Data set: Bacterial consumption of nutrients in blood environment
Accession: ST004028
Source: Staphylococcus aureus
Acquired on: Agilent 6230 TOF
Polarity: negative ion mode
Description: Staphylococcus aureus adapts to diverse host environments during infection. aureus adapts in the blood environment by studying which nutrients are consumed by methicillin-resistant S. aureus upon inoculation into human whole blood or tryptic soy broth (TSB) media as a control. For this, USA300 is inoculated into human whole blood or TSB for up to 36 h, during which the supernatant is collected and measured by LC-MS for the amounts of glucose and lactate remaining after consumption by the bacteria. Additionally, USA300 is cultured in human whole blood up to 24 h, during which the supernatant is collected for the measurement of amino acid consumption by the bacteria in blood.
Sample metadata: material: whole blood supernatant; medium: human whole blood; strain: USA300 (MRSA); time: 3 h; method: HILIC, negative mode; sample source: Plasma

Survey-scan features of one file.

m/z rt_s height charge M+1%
254.960 280 2.2e4 - -
276.925 280 2.1e4 - -
302.068 280 1.2e4 - -
1138.440 280 7.1e3 1 59
332.924 280 6.9e3 - -
287.955 280 6.8e3 - -
232.057 280 6.8e3 - -
256.945 281 1.4e4 - -
1094.475 281 1.3e4 1 58
264.937 282 1.4e4 - -
252.016 282 1.2e4 - -
1116.461 282 9.7e3 1 58
235.022 282 8.3e3 - -
348.918 282 6.7e3 - -
171.001 282 6.5e3 - -
804.568 283 3.0e4 1 34
311.038 283 2.2e4 - -
289.947 283 1.4e4 - -
159.064 283 1.4e4 - -
270.053 283 1.2e4 - -
243.035 283 9.9e3 - -
174.975 283 9.4e3 - -
872.556 283 9.1e3 1 41
147.972 283 8.6e3 - -
240.932 283 6.9e3 - -
366.920 283 6.3e3 - -
111.861 284 1.3e4 - -
137.005 284 1.1e4 - -
287.950 284 8.2e3 - -
174.967 284 7.7e3 - -
224.511 284 6.7e3 - -
407.164 284 6.2e3 - -
275.945 285 1.8e4 - -
104.954 285 1.2e4 - -
267.008 285 1.2e4 - -
332.926 285 8.7e3 - -
102.957 286 3.5e4 - -
129.975 286 2.1e4 - -
204.969 286 1.8e4 - -
224.039 286 8.6e3 - -
62.990 286 8.2e3 - -
360.986 287 1.6e4 - -
206.960 287 1.4e4 - -
160.961 287 1.4e4 - -
830.586 287 1.2e4 - -
297.011 287 1.1e4 - -
316.945 287 1.0e4 - -
124.955 287 9.9e3 - -
232.051 287 7.2e3 - -
738.454 287 6.4e3 - -
222.952 288 1.8e4 - -
148.969 288 1.1e4 - -
172.950 288 8.7e3 - -
374.905 288 7.3e3 - -
219.005 288 7.3e3 - -
362.959 288 7.0e3 - -
239.059 288 6.5e3 - -
410.166 288 6.2e3 - -
293.045 289 2.6e4 - -
276.931 289 2.1e4 - -
279.073 289 1.6e4 - -
218.961 289 1.6e4 - -
242.042 289 1.3e4 - -
198.920 289 1.2e4 - -
306.919 289 7.8e3 - -
198.959 289 7.7e3 - -
432.890 289 7.4e3 - -
138.860 289 7.1e3 - -
170.944 290 2.3e4 - -
256.948 290 1.4e4 - -
238.932 290 1.3e4 - -
517.254 290 8.4e3 - -
316.045 290 7.5e3 - -
267.117 290 7.2e3 - -
251.092 290 6.3e3 - -
143.981 291 2.8e4 - -
138.018 291 1.2e4 - -
103.976 291 1.1e4 - -
153.973 291 1.1e4 - -
286.029 291 1.0e4 - -
257.048 291 9.0e3 - -
815.480 291 6.3e3 - -
192.036 291 6.1e3 - -
220.958 292 1.7e4 - -
133.922 292 1.1e4 - -
629.380 292 7.7e3 1 53
226.048 292 7.7e3 - -
133.946 292 7.1e3 - -
195.932 292 6.6e3 - -
237.958 293 2.5e4 - -
350.925 293 1.9e4 1 26
334.932 293 1.7e4 - -
403.263 293 8.3e3 - -
348.924 293 7.4e3 - -
407.172 293 7.3e3 - -
366.924 293 6.9e3 - -
235.957 294 2.7e4 - -
118.926 294 9.8e3 - -
268.904 294 9.1e3 - -
519.160 294 9.0e3 - -
